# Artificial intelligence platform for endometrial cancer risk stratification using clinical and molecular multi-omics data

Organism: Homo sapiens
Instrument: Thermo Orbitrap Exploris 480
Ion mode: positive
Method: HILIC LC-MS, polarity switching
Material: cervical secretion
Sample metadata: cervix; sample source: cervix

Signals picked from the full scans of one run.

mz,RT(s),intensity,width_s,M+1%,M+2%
548.335,195,1.4e6,5,27,-
479.395,195,6.9e5,7,-,-
563.369,195,6.7e5,10,-,-
394.295,195,6.1e5,3,-,-
580.302,195,5.7e5,9,-,-
492.991,195,5.6e5,9,-,-
148.039,195,5.4e5,22,-,-
753.849,195,5.3e5,5,162,-
173.071,195,4.8e5,26,-,-
275.076,195,4.1e5,9,-,-
508.304,195,3.8e6,6,28,-
367.284,195,3.5e6,6,20,-
568.243,195,1.1e6,5,29,-
730.468,195,1.1e6,9,61,-
176.038,195,9.4e5,7,-,-
288.254,195,7.0e5,31,-,-
442.389,195,4.7e5,5,-,-
391.284,195,4.7e5,6,-,-
396.311,195,4.6e5,3,-,-
768.859,195,4.1e5,8,92,-
960.595,195,4.1e5,9,-,-
730.165,195,3.5e5,6,-,-
622.410,195,3.4e5,12,-,-
149.071,195,3.1e5,21,-,-
490.317,195,3.1e5,5,-,-
108.056,196,1.7e6,34,-,-
448.342,196,1.1e6,5,30,-
227.008,196,7.3e5,7,-,-
524.336,196,6.4e5,5,-,-
546.259,196,6.1e5,6,-,-
480.801,196,6.0e5,9,64,-
113.046,196,5.4e5,24,-,-
112.059,196,5.2e5,34,-,-
590.512,196,4.0e5,4,-,-
147.055,196,3.7e5,25,-,-
341.244,196,3.5e5,25,-,-
379.337,196,3.4e5,3,-,-
84.081,197,3.8e6,25,-,-
120.081,197,2.5e6,21,9,-
489.315,197,2.3e6,15,44,-
